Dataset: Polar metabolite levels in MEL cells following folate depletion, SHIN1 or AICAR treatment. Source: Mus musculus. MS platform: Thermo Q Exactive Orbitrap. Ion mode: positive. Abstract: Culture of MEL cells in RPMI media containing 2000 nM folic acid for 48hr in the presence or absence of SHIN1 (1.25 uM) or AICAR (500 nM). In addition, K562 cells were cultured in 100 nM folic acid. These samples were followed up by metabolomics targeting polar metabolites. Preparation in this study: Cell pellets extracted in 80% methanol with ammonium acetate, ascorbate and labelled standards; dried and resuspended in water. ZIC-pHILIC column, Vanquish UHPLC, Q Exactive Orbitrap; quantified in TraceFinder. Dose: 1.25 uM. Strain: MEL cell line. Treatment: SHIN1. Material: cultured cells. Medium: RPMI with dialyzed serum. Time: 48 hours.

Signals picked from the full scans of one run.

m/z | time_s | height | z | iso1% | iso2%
369.139 | 258 | 6.9e5 | - | - | -
145.086 | 258 | 6.4e5 | - | - | -
180.024 | 258 | 5.2e5 | - | - | -
340.104 | 258 | 5.0e5 | - | - | -
163.080 | 258 | 3.6e5 | - | - | -
427.137 | 258 | 2.7e5 | - | - | -
432.093 | 258 | 2.7e5 | 1 | 12 | -
331.131 | 258 | 1.9e6 | - | - | -
162.040 | 259 | 9.3e5 | - | - | -
198.098 | 259 | 7.3e5 | - | - | -
143.090 | 259 | 5.1e5 | - | - | -
286.080 | 259 | 2.8e5 | - | - | -
279.059 | 259 | 2.4e5 | - | - | -
148.982 | 259 | 2.4e5 | - | - | -
127.039 | 259 | 2.4e5 | - | - | -
267.034 | 259 | 2.3e5 | - | - | -
143.086 | 261 | 1.1e6 | - | - | -
428.121 | 261 | 6.2e5 | - | - | -
330.146 | 261 | 4.0e5 | - | - | -
221.059 | 261 | 3.0e5 | - | - | -
332.134 | 261 | 2.9e5 | - | - | -
433.076 | 261 | 2.6e5 | - | - | -
384.114 | 261 | 2.3e5 | - | - | -
143.076 | 262 | 1.2e6 | - | - | -
303.071 | 262 | 4.3e5 | - | - | -
330.135 | 262 | 4.2e5 | - | - | -
242.066 | 262 | 3.3e5 | - | - | -
221.085 | 262 | 2.7e5 | - | - | -
91.717 | 262 | 2.4e5 | - | - | -
405.132 | 262 | 2.3e5 | - | - | -
217.118 | 264 | 3.4e5 | - | - | -
258.080 | 264 | 2.5e5 | - | - | -
180.080 | 265 | 1.7e6 | - | - | -
144.079 | 265 | 1.7e6 | - | - | -
107.061 | 265 | 1.5e6 | - | - | -
112.039 | 265 | 1.5e6 | - | - | -
136.062 | 265 | 8.3e5 | - | - | -
159.040 | 265 | 4.9e5 | - | - | -
356.119 | 265 | 4.4e5 | - | - | -
139.050 | 267 | 8.7e5 | - | - | -
298.056 | 267 | 7.3e5 | - | - | -
177.051 | 267 | 4.5e5 | - | - | -
344.067 | 267 | 4.1e5 | - | - | -
236.113 | 267 | 3.2e5 | - | - | -
121.069 | 267 | 3.1e5 | - | - | -
130.159 | 267 | 3.0e5 | - | - | -
124.087 | 267 | 2.8e5 | - | - | -
154.061 | 267 | 2.4e5 | - | - | -
239.064 | 268 | 1.1e6 | - | - | -
375.090 | 268 | 1.0e6 | - | - | -
145.086 | 268 | 8.7e5 | - | - | -
264.144 | 268 | 7.3e5 | - | - | -
249.061 | 268 | 5.2e5 | - | - | -
307.114 | 268 | 5.2e5 | - | - | -
293.134 | 268 | 5.0e5 | - | - | -
180.022 | 268 | 4.0e5 | - | - | -
532.188 | 268 | 3.7e5 | 1 | 13 | -
143.072 | 268 | 3.6e5 | - | - | -
147.077 | 268 | 2.6e5 | - | - | -
125.035 | 268 | 2.5e5 | - | - | -
143.088 | 269 | 1.6e6 | - | - | -
321.056 | 269 | 7.7e5 | - | - | -
296.098 | 269 | 5.4e5 | - | - | -
271.043 | 269 | 2.2e5 | - | - | -
138.038 | 269 | 2.2e5 | - | - | -
156.066 | 271 | 4.9e5 | - | - | -
117.082 | 271 | 3.0e5 | - | - | -
404.147 | 271 | 2.7e5 | - | - | -
293.098 | 271 | 2.4e5 | - | - | -
121.040 | 272 | 6.1e5 | - | - | -
218.139 | 272 | 6.0e5 | - | - | -
291.071 | 272 | 5.6e5 | 1 | 5 | -
263.084 | 272 | 5.3e5 | - | - | -
361.075 | 272 | 5.1e5 | - | - | -
253.082 | 272 | 4.1e5 | - | - | -
313.053 | 272 | 4.0e5 | 1 | 28 | -
320.189 | 272 | 3.6e5 | - | - | -
90.055 | 272 | 3.0e5 | - | - | -
290.123 | 272 | 3.0e5 | - | - | -
262.112 | 272 | 2.9e5 | - | - | -
370.075 | 272 | 2.8e5 | - | - | -
704.523 | 272 | 2.5e5 | - | - | -
169.061 | 274 | 1.6e6 | - | - | -
218.079 | 274 | 5.6e5 | - | - | -
349.001 | 274 | 3.8e5 | - | - | -
206.077 | 274 | 3.6e5 | - | - | -
243.079 | 274 | 3.3e5 | - | - | -
335.106 | 275 | 2.0e6 | - | - | -
200.075 | 275 | 1.7e6 | - | - | -
373.105 | 275 | 8.9e5 | - | - | -
300.069 | 275 | 6.1e5 | - | - | -
184.108 | 275 | 5.7e5 | - | - | -
189.051 | 275 | 5.4e5 | - | - | -
511.029 | 275 | 4.6e5 | - | - | -
181.061 | 275 | 4.2e5 | - | - | -
114.066 | 275 | 3.7e5 | - | - | -
117.063 | 275 | 3.4e5 | - | - | -
288.071 | 275 | 3.4e5 | - | - | -
270.060 | 275 | 2.8e5 | - | - | -
445.126 | 275 | 2.6e5 | - | - | -
320.060 | 275 | 2.5e5 | - | - | -
785.588 | 275 | 2.5e5 | - | - | -
372.109 | 275 | 2.3e5 | - | - | -
446.091 | 277 | 4.8e5 | - | - | -
322.094 | 277 | 3.7e5 | - | - | -
206.102 | 277 | 3.2e5 | - | - | -
175.072 | 277 | 3.0e5 | - | - | -
160.598 | 277 | 2.4e5 | - | - | -
168.066 | 277 | 2.3e5 | - | - | -
186.076 | 278 | 1.2e6 | - | - | -
208.082 | 278 | 1.1e6 | - | - | -
235.093 | 278 | 6.8e5 | - | - | -
180.096 | 278 | 5.7e5 | - | - | -
153.066 | 278 | 4.5e5 | - | - | -
371.059 | 278 | 3.7e5 | - | - | -
336.110 | 278 | 3.7e5 | - | - | -
358.075 | 278 | 3.1e5 | - | - | -
343.094 | 278 | 2.8e5 | - | - | -
180.098 | 278 | 2.7e5 | - | - | -
291.082 | 278 | 2.7e5 | - | - | -
292.103 | 278 | 2.7e5 | - | - | -
146.118 | 278 | 2.6e5 | - | - | -
210.134 | 278 | 2.5e5 | - | - | -
156.077 | 278 | 2.4e5 | - | - | -
447.106 | 278 | 2.1e6 | 1 | 23 | -
446.109 | 278 | 5.0e5 | - | - | -
264.072 | 279 | 6.0e5 | - | - | -
134.027 | 279 | 4.9e5 | - | - | -
403.116 | 279 | 4.9e5 | 1 | 24 | -
359.089 | 279 | 4.3e5 | - | - | -
162.998 | 279 | 3.3e5 | - | - | -
271.056 | 279 | 3.3e5 | - | - | -
131.082 | 279 | 3.2e5 | - | - | -
212.056 | 279 | 3.2e5 | - | - | -
315.052 | 279 | 2.4e5 | - | - | -
409.114 | 280 | 8.0e5 | - | - | -
441.135 | 280 | 4.9e5 | - | - | -
409.016 | 280 | 4.2e5 | - | - | -
387.034 | 281 | 1.8e6 | 1 | 17 | -
242.100 | 281 | 1.2e6 | - | - | -
491.025 | 281 | 1.2e6 | 1 | 18 | -
128.034 | 281 | 8.7e5 | - | - | -
476.054 | 281 | 7.9e5 | - | - | -
273.072 | 281 | 7.2e5 | - | - | -
349.077 | 281 | 6.7e5 | - | - | -
424.109 | 281 | 5.6e5 | 1 | 26 | -
317.098 | 281 | 5.6e5 | - | - | -
279.091 | 281 | 4.9e5 | - | - | -
189.059 | 281 | 3.3e5 | - | - | -
436.109 | 281 | 3.3e5 | - | - | -
490.028 | 281 | 2.9e5 | - | - | -
318.049 | 281 | 2.7e5 | - | - | -
180.076 | 281 | 2.4e5 | - | - | -
223.045 | 281 | 2.3e5 | - | - | -
302.087 | 281 | 2.3e5 | - | - | -
403.008 | 281 | 2.3e5 | - | - | -
115.039 | 282 | 1.2e6 | - | - | -
600.122 | 282 | 1.0e6 | 1 | 24 | -
171.029 | 282 | 7.8e5 | - | - | -
177.040 | 282 | 4.8e5 | - | - | -
201.040 | 282 | 4.5e5 | - | - | -
632.148 | 282 | 3.7e5 | - | - | -
133.050 | 282 | 3.2e5 | - | - | -
161.045 | 282 | 3.1e5 | - | - | -
334.124 | 282 | 2.3e5 | - | - | -
474.054 | 282 | 1.1e6 | - | - | -
266.068 | 282 | 4.2e5 | - | - | -
381.083 | 284 | 1.9e6 | - | - | -
370.098 | 284 | 1.5e6 | 1 | 11 | -
366.103 | 284 | 1.0e6 | - | - | -
359.059 | 284 | 1.0e6 | 1 | 13 | -
306.082 | 284 | 1.0e6 | - | - | -
331.066 | 284 | 7.2e5 | - | - | -
396.095 | 284 | 6.9e5 | 1 | 16 | -
472.123 | 284 | 6.8e5 | - | - | -
202.108 | 284 | 5.7e5 | - | - | -
449.145 | 284 | 4.6e5 | - | - | -
237.072 | 284 | 4.2e5 | - | - | -
386.038 | 284 | 3.9e5 | - | - | -
143.034 | 284 | 3.7e5 | - | - | -
151.060 | 284 | 3.7e5 | - | - | -
640.115 | 284 | 3.5e5 | - | - | -
329.098 | 284 | 3.3e5 | - | - | -
308.078 | 284 | 3.3e5 | - | - | -
294.082 | 284 | 3.2e5 | - | - | -
302.106 | 284 | 2.8e5 | - | - | -
142.050 | 284 | 2.8e5 | - | - | -
422.023 | 284 | 2.7e5 | - | - | -
512.106 | 284 | 2.5e5 | - | - | -
467.169 | 284 | 2.4e5 | - | - | -
193.084 | 285 | 5.7e5 | - | - | -
345.047 | 285 | 2.5e5 | - | - | -
311.037 | 285 | 5.3e5 | 1 | 6 | -
378.084 | 286 | 1.5e6 | - | - | -
450.142 | 286 | 1.5e6 | 1 | 18 | 2
336.093 | 286 | 7.3e5 | - | - | -
303.082 | 286 | 5.6e5 | - | - | -
176.104 | 286 | 4.6e5 | - | - | -
323.082 | 286 | 3.8e5 | 1 | 12 | -
355.106 | 286 | 3.6e5 | 1 | 28 | -
